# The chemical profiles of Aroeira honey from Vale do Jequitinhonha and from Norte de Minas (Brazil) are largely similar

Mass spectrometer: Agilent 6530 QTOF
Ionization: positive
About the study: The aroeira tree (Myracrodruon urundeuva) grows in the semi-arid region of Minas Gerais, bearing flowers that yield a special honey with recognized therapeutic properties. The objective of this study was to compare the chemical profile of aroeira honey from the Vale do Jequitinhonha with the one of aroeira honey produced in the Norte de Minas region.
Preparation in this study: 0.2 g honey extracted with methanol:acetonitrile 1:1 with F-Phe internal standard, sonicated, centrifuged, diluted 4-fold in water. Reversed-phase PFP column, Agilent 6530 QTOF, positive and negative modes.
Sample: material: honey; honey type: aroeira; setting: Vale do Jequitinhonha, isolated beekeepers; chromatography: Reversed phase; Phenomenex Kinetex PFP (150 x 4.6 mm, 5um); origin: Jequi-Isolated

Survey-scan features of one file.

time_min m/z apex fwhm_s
1.18 121.051 5.0e4 5
1.21 161.059 4.1e3 10
1.22 106.065 5.0e3 4
1.25 391.285 5.7e3 30
1.37 106.066 1.1e4 3
1.38 149.023 1.2e5 4
1.38 301.142 3.0e4 3
1.38 121.029 5.0e3 5
1.38 122.097 3.8e3 3
1.38 922.010 4.6e4 7
1.49 242.944 5.3e3 64
1.52 381.145 5.3e3 54
1.66 301.142 2.6e4 5
1.66 106.066 7.7e3 3
1.84 106.065 7.5e3 3
1.84 116.976 6.2e3 63
1.86 232.133 3.5e3 64
1.97 301.142 3.5e4 3
1.97 106.065 7.2e3 3
2.08 110.009 3.2e4 4
2.08 120.954 9.5e3 5
2.08 413.267 7.3e3 53
2.08 111.010 5.5e3 4
2.08 174.931 5.4e3 3
2.08 112.007 4.4e3 4
2.08 127.025 4.3e3 3
2.08 166.959 4.1e3 9
2.09 182.962 2.3e4 3
2.09 172.934 9.3e3 3
2.09 106.066 7.9e3 3
2.09 183.964 7.4e3 2
2.09 198.940 7.2e3 3
2.09 184.961 7.1e3 3
2.09 101.977 4.4e3 3
2.10 922.010 4.2e4 6
2.10 301.141 3.6e4 4
2.10 182.902 1.3e4 3
2.10 102.944 7.7e3 5
2.10 169.894 7.4e3 4
2.10 188.912 3.7e3 4
2.13 118.920 6.7e3 55
2.15 136.931 8.4e3 60
2.15 381.144 4.4e3 6
2.22 429.240 1.5e4 6
2.22 959.966 1.1e4 7
2.24 274.874 6.4e3 3
2.24 264.844 4.2e3 3
2.24 122.925 1.6e4 3
2.24 112.896 1.5e4 4
2.24 114.893 7.9e3 4
2.24 290.847 6.1e3 2
2.24 206.886 5.2e3 2
2.25 212.851 4.2e3 3
2.26 430.244 4.4e3 7
2.27 409.272 3.5e3 6
2.29 380.096 4.4e4 3
2.29 364.121 1.9e4 3
2.29 317.115 8.0e3 4
2.29 106.066 7.3e3 4
2.29 162.076 6.2e3 4
2.29 342.140 1.2e5 3
2.29 324.129 4.3e4 4
2.29 110.072 2.3e4 4
2.29 306.119 2.1e4 4
2.29 116.977 4.9e3 7
2.29 288.109 3.5e3 3
2.30 300.120 3.6e4 5
2.30 149.024 2.9e4 7
2.30 238.119 2.2e4 5
2.30 301.140 1.9e4 6
2.30 156.077 7.7e3 4
2.30 224.114 5.9e3 4
2.30 176.092 4.1e3 4
2.31 318.130 7.5e4 5
2.31 206.103 4.4e4 3
2.31 282.109 1.7e4 5
2.31 480.183 1.0e4 9
2.31 256.130 7.5e3 6
2.31 224.112 7.1e3 4
2.31 190.098 5.4e3 5
2.31 340.112 3.7e3 4
2.31 220.109 3.6e3 4
2.32 922.010 1.1e4 8
2.32 504.193 1.0e4 4
2.32 188.092 6.8e3 4
2.32 190.099 5.7e3 5
2.33 326.144 7.6e3 5
2.33 118.920 3.7e3 7
2.35 280.140 3.7e4 5
2.35 121.051 6.7e3 7
2.35 136.931 5.2e3 6
2.36 265.140 7.4e3 4
2.36 413.266 3.6e3 8
2.37 266.160 1.6e5 3
2.37 296.135 1.0e4 6
2.37 219.020 6.8e3 3
2.37 247.129 5.8e3 4
2.37 265.025 5.2e3 3
2.38 219.018 6.2e3 4
2.38 262.130 5.5e3 4
2.38 198.124 4.6e3 3
2.39 332.145 1.1e4 4
2.39 154.134 9.0e3 4
2.39 270.967 8.1e3 3
2.39 435.058 7.4e3 2
2.39 262.128 6.5e3 5
2.39 244.117 5.1e3 2
2.39 451.030 4.8e3 3
2.39 497.059 3.7e3 3
2.40 234.098 3.3e4 7
2.40 158.996 2.3e4 4
2.40 174.969 2.0e4 3
2.40 143.019 1.4e4 3
2.40 494.198 1.2e4 3
2.40 385.092 1.0e4 3
2.40 145.010 6.3e3 3
2.40 114.948 6.3e3 3
2.40 252.108 5.9e3 4
2.40 308.134 5.8e3 12
2.40 247.040 5.6e3 3
2.40 201.008 5.6e3 8
2.40 186.969 5.6e3 3
2.40 102.056 5.5e3 3
2.40 157.009 5.4e3 3
2.40 325.073 4.8e3 3
2.40 234.990 4.7e3 3
2.40 170.034 4.4e3 5
2.40 307.060 4.1e3 4
2.40 161.029 3.9e3 5
2.40 337.173 3.5e3 8
2.40 130.050 9.7e4 3
2.40 200.045 3.7e4 4
2.40 250.093 3.4e4 4
2.40 191.039 2.0e4 8
2.40 293.085 8.2e3 4
2.40 220.082 5.6e3 5
2.40 295.012 4.5e3 4
2.40 187.018 4.1e3 3
2.40 219.048 3.8e3 3
2.40 216.980 3.6e3 4
2.40 414.160 3.4e3 4
2.41 281.071 3.9e4 7
2.41 232.082 9.6e3 4
2.41 383.113 9.1e3 4
2.41 321.049 6.0e3 3
2.41 277.001 5.7e3 3
2.41 547.144 4.2e3 3
2.41 187.079 4.1e3 4
2.41 261.029 3.9e3 5
2.41 337.021 3.7e3 3
2.41 265.089 3.6e3 3
2.42 203.053 2.1e5 6
2.42 362.098 1.4e5 2
2.42 533.155 3.6e4 2
2.42 443.124 2.8e4 3
2.42 370.089 2.0e4 2
2.42 371.101 1.8e4 2
2.42 259.093 1.6e4 4
2.42 354.109 1.3e4 2
2.42 277.103 9.4e3 4
2.42 614.182 7.7e3 3
2.42 363.606 7.1e3 5
2.42 709.198 6.9e3 2
2.42 541.146 6.8e3 2
2.42 211.070 5.2e3 3
2.42 397.043 5.1e3 2
2.42 704.212 4.5e3 3
2.42 435.135 4.5e3 3
2.42 295.115 4.4e3 4
2.42 452.126 4.1e3 2
2.42 695.209 4.0e3 3
2.42 542.154 3.5e3 2
2.43 524.150 1.2e4 3
2.43 776.234 4.5e3 3
2.43 270.065 4.0e3 2
2.44 132.065 3.9e3 4
2.45 205.066 1.2e4 4
2.45 216.087 5.9e3 7
2.45 221.034 5.4e3 4
2.45 129.054 4.8e3 6
2.46 104.107 2.7e5 3
2.46 381.080 7.5e4 12
2.46 367.114 4.7e4 10
2.46 111.045 1.1e4 7
2.46 282.078 9.1e3 4
2.46 201.051 6.6e3 4
2.46 529.165 5.8e3 7
2.46 192.047 5.4e3 4
2.46 509.149 1.5e5 4
2.46 525.123 1.5e4 4
2.46 248.113 1.4e4 8
2.46 329.085 7.6e3 4
2.46 266.124 7.1e3 7
2.46 255.097 4.5e3 6
2.46 666.245 4.1e3 8
2.46 208.062 3.9e3 6
2.46 486.182 3.4e3 13
2.47 347.096 2.2e5 4
2.47 309.130 7.7e4 5
2.47 291.119 7.5e4 5
2.47 273.109 6.0e4 5
2.47 342.140 2.5e4 5
2.47 363.070 2.5e4 4
2.47 272.067 1.8e4 6
2.47 504.193 1.7e4 7
2.47 225.085 1.1e4 6
2.47 170.997 7.9e3 4
2.47 182.034 7.4e3 6
2.47 274.108 7.2e3 5
2.47 256.082 5.8e3 5
2.47 491.138 4.9e3 6
2.47 247.082 4.7e3 7
2.47 468.172 4.3e3 5
2.47 147.075 3.6e3 4
2.48 115.039 1.8e4 5
2.48 473.128 1.7e4 4
2.48 110.976 9.7e3 5
2.48 223.061 8.8e3 6
2.48 353.092 8.4e3 7
2.48 229.071 8.3e3 5
2.48 135.045 5.1e3 6
2.48 635.180 5.0e3 5
2.48 137.060 4.1e3 6
2.48 125.023 3.7e3 8
2.48 153.055 3.6e3 7
2.48 155.028 3.5e3 5
2.49 127.039 1.3e5 5
2.49 145.050 5.9e4 5
2.49 253.071 2.7e4 5
2.49 241.071 1.7e4 6
2.49 325.114 1.4e4 5
2.49 451.145 1.3e4 4
2.49 181.050 1.0e4 5
2.49 123.044 9.2e3 6
2.49 199.061 8.3e3 7
2.49 193.050 8.2e3 5
2.49 235.060 7.9e3 6
2.49 163.060 7.7e3 6
2.49 211.062 7.4e3 6
2.49 139.040 7.0e3 5
2.49 397.114 6.0e3 4
2.49 180.087 5.1e3 5
2.49 282.116 4.7e3 5
2.49 177.055 4.6e3 5
2.49 246.098 4.6e3 5
2.49 163.039 4.2e3 4
2.49 757.240 3.5e3 4
2.50 433.135 5.2e4 4
2.50 109.029 5.0e4 7
2.50 271.082 2.9e4 6
2.50 360.151 2.5e4 5
2.50 289.093 2.2e4 5
2.50 415.124 2.2e4 4
2.50 264.108 1.9e4 4
2.50 595.186 9.8e3 4
2.50 151.039 8.2e3 5
2.50 165.055 6.2e3 5
2.50 739.229 5.8e3 4
2.50 307.103 5.7e3 6
2.50 207.065 5.5e3 5
2.50 169.050 5.1e3 6
2.50 149.060 4.9e3 4
2.50 567.191 3.6e3 4
2.50 144.066 3.6e3 13
2.50 189.055 3.5e3 5
2.50 107.050 3.4e3 6
2.51 365.107 8.5e5 12
2.51 577.177 1.6e4 4
2.51 254.074 3.4e3 4
2.51 471.183 1.5e4 4
2.51 276.108 8.7e3 3
2.52 707.222 1.3e4 3
2.52 116.107 7.7e3 4
2.52 374.166 4.3e3 7
2.53 671.201 4.9e4 8
2.53 128.071 4.2e4 4
2.54 146.082 4.5e5 4
2.54 833.253 1.4e4 7
2.54 101.079 1.3e4 4
2.54 995.306 7.8e3 5
2.54 1157.359 4.0e3 5
2.55 278.124 7.0e3 6
2.56 292.092 1.2e4 3
2.56 435.134 5.0e3 4
2.56 204.087 4.3e3 13
2.56 185.042 4.2e3 4
2.56 522.202 3.7e3 5
2.56 338.156 3.6e3 6
2.57 443.124 3.3e4 4
2.57 149.024 1.8e4 4
2.57 851.264 1.4e4 9
2.57 328.107 1.2e4 4
2.57 614.182 7.2e3 5
2.57 310.099 6.6e3 3
2.57 451.110 5.9e3 4
2.57 244.064 5.9e3 4
2.58 695.207 1.1e4 4
2.58 532.137 5.9e3 5
2.58 420.163 5.7e3 4
2.58 1013.317 4.7e3 9
2.58 703.194 4.1e3 4
2.58 129.067 4.1e3 2
2.58 349.071 4.0e3 5
2.58 301.140 3.6e3 4
2.59 258.110 3.5e4 8
2.59 543.132 1.9e4 13
2.59 160.097 1.1e4 3
2.59 277.091 4.5e3 3
2.59 768.747 4.5e3 9
2.59 416.168 3.9e3 4
2.60 785.223 5.6e3 8
2.60 1020.326 5.4e3 6
2.62 118.087 1.3e5 4
2.62 707.220 6.3e3 5
2.62 620.241 3.2e5 3
2.63 116.071 1.4e5 4
2.64 776.234 3.2e4 8
2.64 1028.317 1.6e4 6
2.64 784.221 1.1e4 8
2.64 1036.305 1.1e4 6
2.64 709.198 7.4e3 9
2.64 1020.830 5.2e3 6
2.64 1280.398 5.0e3 5
2.65 782.293 9.2e3 4
2.65 1031.325 7.2e3 6
2.65 296.126 6.4e3 5
2.65 768.245 6.2e3 9
2.66 527.159 3.7e5 14
2.66 1117.331 6.2e3 4
2.66 544.135 4.4e3 11
2.66 1101.353 3.5e3 5
2.67 689.212 1.1e5 4
2.67 857.261 2.0e4 4
2.67 1109.344 1.3e4 4
2.67 1190.371 8.1e3 3
2.67 865.247 7.8e3 4
2.67 705.185 6.3e3 4
2.67 1198.356 4.2e3 3
2.67 849.272 4.1e3 4
2.67 871.252 3.6e3 4
2.67 605.177 2.0e4 4
2.67 938.287 7.4e3 4
2.67 686.202 5.8e3 3
2.67 613.164 5.4e3 3
2.67 516.162 4.7e3 9
2.68 497.148 2.1e4 3
2.68 353.092 1.0e4 5
2.68 234.134 4.2e3 3
2.68 316.114 4.1e3 2
2.68 439.054 3.5e3 9
2.69 528.162 6.7e4 15
2.69 168.066 1.8e4 3
2.69 559.096 6.6e3 8
2.69 216.123 6.3e3 4
2.69 326.135 5.2e3 3
2.70 138.055 6.4e5 3
2.70 524.150 2.9e4 12
2.70 263.060 5.6e3 10
2.70 247.040 3.8e3 13
2.70 337.023 3.6e3 11
2.71 260.114 3.0e5 7
2.71 272.066 3.1e4 11
2.71 443.123 2.2e4 8
2.71 232.121 1.2e4 9
2.71 277.001 6.2e3 10
2.71 158.997 5.9e3 19
2.71 160.037 4.6e3 3
2.71 664.208 3.7e3 2
2.72 278.124 8.7e4 7
2.72 362.098 1.3e4 8
2.72 128.071 1.3e4 11
2.72 281.071 1.1e4 12
2.72 214.108 8.4e3 5
2.72 349.072 5.7e3 14
2.72 300.108 5.7e3 7
2.72 216.979 5.1e3 16
2.72 198.969 3.6e3 11
2.73 242.103 1.4e4 8
2.73 182.034 7.4e3 11
2.73 547.145 5.8e3 10
2.73 157.008 5.7e3 19
2.73 259.040 5.4e3 9
2.73 365.106 3.2e5 17
2.73 203.053 4.2e4 27
2.73 191.039 1.7e4 10
2.73 381.080 1.3e4 17
2.73 170.997 6.6e3 22
2.74 385.092 4.7e3 17
2.74 155.020 4.1e3 18
2.75 110.976 1.1e4 26
2.75 440.177 7.4e3 13
2.75 186.969 6.2e3 20
2.75 201.008 4.8e3 16
2.75 143.019 4.3e3 17
2.76 174.969 4.4e3 18
2.76 579.101 4.0e3 12
2.76 204.056 3.6e3 25
2.77 200.044 6.6e3 12
2.77 126.948 4.0e3 19
2.80 111.045 8.1e3 7
